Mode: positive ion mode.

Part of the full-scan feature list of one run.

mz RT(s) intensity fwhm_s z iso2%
427.543 135 3.2e3 2 3 -
241.999 135 3.0e3 8 - -
227.174 135 2.9e3 2 - -
332.216 135 9.6e3 2 - -
420.259 135 5.6e3 2 1 -
405.510 135 3.4e3 2 3 -
236.070 136 5.2e3 3 - -
586.334 136 3.0e3 1 2 -
391.228 136 1.4e4 2 3 -
532.286 136 2.5e3 2 - -
390.213 136 2.1e3 2 - -
229.155 136 6.6e3 2 - -
266.648 136 3.8e3 3 - -
270.191 136 3.7e3 2 - -
512.913 136 2.7e3 3 - -
213.112 136 2.4e3 4 - -
476.758 137 1.0e4 2 2 -
484.886 137 6.1e3 2 3 -
715.829 137 4.5e3 2 2 -
482.880 137 4.4e3 2 3 -
362.411 137 3.8e3 2 - -
492.212 137 3.3e3 2 3 -
726.823 137 2.7e3 2 2 -
362.660 137 2.6e3 2 2 -
470.562 137 1.2e4 2 3 -
318.177 137 6.4e3 2 3 -
704.843 137 6.3e3 2 2 -
320.080 137 3.3e3 4 - -
495.734 137 2.1e3 2 2 -
432.716 137 2.9e3 2 2 -
274.965 138 4.9e3 10 - -
340.685 138 3.0e3 4 2 -
555.797 138 2.3e3 3 2 -
239.149 138 1.2e4 2 1 -
277.103 138 3.2e3 3 - -
253.118 138 2.6e3 2 - -
201.109 138 4.3e3 2 - -
272.933 138 9.0e3 16 - -
353.219 138 4.1e3 4 - -
231.169 138 3.7e3 2 - -
329.177 138 2.5e3 2 - -
136.061 139 1.1e4 5 1 -
282.903 139 4.2e3 22 1 -
145.001 139 4.0e3 2 - -
396.887 139 2.4e3 3 3 -
335.685 139 2.2e3 2 - -
427.694 139 4.3e3 2 2 -
245.917 139 2.2e3 7 - -
218.974 139 3.0e3 4 - -
218.977 140 2.9e3 2 - -
346.222 140 1.4e4 2 1 -
439.721 140 4.6e3 2 2 -
431.713 140 4.9e3 2 2 -
308.093 140 3.6e3 2 - -
302.196 140 3.0e3 2 1 -
205.097 141 4.9e3 2 - -
146.058 141 9.4e3 2 - -
258.130 141 3.0e3 28 - -
289.049 141 2.5e3 2 - -
236.992 141 3.3e3 2 - -
272.936 142 9.9e3 5 - -
708.361 142 2.8e3 2 2 -
708.111 142 2.2e3 3 2 -
566.890 142 2.1e3 2 - -
129.980 142 3.2e3 2 - -
456.479 143 3.3e3 2 2 -
456.725 143 3.0e3 3 - -
441.330 143 4.4e3 2 - -
221.169 143 3.3e3 2 - -
114.091 143 1.0e4 2 1 -
544.204 143 3.1e3 2 1 -
173.107 143 1.3e4 2 - -
298.041 143 4.2e3 10 - -
417.874 143 3.6e3 2 3 -
301.075 143 2.4e3 53 1 -
409.880 143 2.3e3 3 - -
255.010 143 2.3e3 3 - -
274.968 144 4.7e3 4 - -
236.070 144 4.7e3 3 - -
195.963 145 2.7e3 4 - -
488.727 145 2.5e3 2 - -
346.223 145 5.9e3 2 - -
277.120 145 4.3e3 2 - -
282.907 145 4.1e3 3 - -
147.035 145 2.4e3 19 - -
218.151 145 7.8e3 38 - -
584.527 145 2.2e3 2 - -
468.025 145 2.1e3 2 - -
236.073 146 4.6e3 8 - -
260.925 146 2.6e3 46 - -
145.001 146 4.1e3 17 - -
195.960 146 2.8e3 4 - -
467.824 146 2.4e3 3 - -
307.936 146 2.1e3 16 - -
464.567 146 6.5e3 2 3 -
231.169 146 3.8e3 2 - -
713.376 146 3.7e3 3 2 -
321.129 146 3.5e3 2 - -
129.978 146 3.3e3 5 - -
300.202 146 3.1e3 2 - -
475.917 147 1.5e4 2 3 -
272.933 147 9.7e3 5 - -
488.565 147 3.6e3 2 3 -
146.029 147 2.3e3 38 - -
274.965 147 4.8e3 3 - -
527.784 147 2.6e3 2 2 -
155.155 147 8.7e3 2 1 -
218.974 147 3.1e3 6 - -
403.890 148 1.2e4 2 3 -
605.326 148 8.1e3 2 2 -
316.212 148 5.6e3 2 - -
416.536 148 3.6e3 2 - -
225.109 148 2.5e3 3 - -
624.301 148 2.2e3 1 2 -
626.789 148 8.5e3 2 2 -
687.320 148 2.8e3 1 1 -
201.108 148 2.4e3 3 - -
648.771 148 2.4e3 2 2 -
471.198 148 2.3e3 1 3 -
430.848 148 3.4e3 3 3 -
403.220 148 2.4e3 2 2 -
301.119 149 7.6e3 4 1 -
271.916 149 4.5e3 67 - -
359.167 149 3.7e3 2 - -
461.249 149 5.7e3 2 3 -
691.369 149 3.4e3 2 2 -
473.898 149 2.2e3 2 3 -
458.584 149 9.7e3 2 3 -
167.548 149 3.3e3 14 - -
687.370 149 3.2e3 2 2 -
471.234 149 2.3e3 2 3 -
216.086 149 2.1e3 5 - -
384.773 150 5.7e3 3 2 -
533.186 150 2.4e3 2 2 -
519.186 150 2.2e3 2 2 -
522.289 150 6.6e3 2 2 -
456.908 150 3.9e3 2 3 -
174.092 150 2.1e3 2 - -
249.614 150 4.3e3 2 - -
365.728 150 2.8e3 2 2 -
416.899 151 3.5e3 3 3 -
188.919 151 1.2e4 1 - -
318.878 151 1.1e4 1 - -
280.099 151 9.4e3 2 - -
231.908 151 8.2e3 55 - -
88.022 151 7.5e3 2 - -
120.080 151 5.9e3 1 - -
77.038 151 3.3e3 1 - -
361.868 151 2.7e3 3 - -
461.805 151 2.1e3 1 - -
100.115 151 2.1e3 2 - -
216.083 151 2.2e3 2 - -
255.010 151 2.1e3 2 - -
293.189 152 5.5e3 2 - -
245.917 152 2.6e3 15 - -
445.241 152 2.1e3 2 3 -
199.188 152 3.4e3 119 - -
523.232 152 1.3e4 2 3 -
392.675 152 9.7e3 2 2 -
392.927 152 8.0e3 2 - -
784.346 152 4.1e3 3 2 -
535.883 152 3.8e3 3 3 -
517.908 152 3.3e3 2 3 -
776.358 152 2.1e3 3 2 -
218.977 153 2.9e3 4 - -
402.162 153 2.1e3 2 - -
259.974 153 2.1e3 7 - -
272.936 153 1.0e4 5 - -
490.676 153 6.1e3 2 2 -
504.676 153 5.0e3 2 2 -
396.873 153 3.1e3 2 3 -
648.309 153 2.1e3 2 2 -
942.398 153 2.1e3 2 1 -
245.186 153 7.8e3 2 - -
588.774 153 4.7e3 2 - -
588.525 153 3.3e3 3 2 -
471.702 153 3.2e3 2 2 -
327.456 153 3.0e3 3 3 -
70.012 154 6.4e3 127 - -
365.156 154 4.7e3 2 - -
274.965 154 4.4e3 8 - -
195.960 154 2.6e3 16 - -
279.133 154 9.7e3 2 - -
263.925 154 2.5e3 4 - -
147.091 155 6.5e3 3 1 -
230.889 155 3.4e3 129 - -
319.138 155 2.1e3 2 - -
463.907 155 5.8e3 2 3 -
307.934 155 2.1e3 15 - -
219.898 155 2.3e3 41 - -
236.073 156 3.9e3 9 - -
186.036 156 3.7e3 102 - -
559.355 156 2.4e3 2 - -
204.888 156 2.2e3 49 - -
169.045 156 8.1e3 72 - -
246.170 156 3.6e3 3 - -
256.954 156 3.4e3 6 - -
241.999 156 3.2e3 19 1 -
295.166 156 2.4e3 2 - -
255.010 156 2.3e3 14 - -
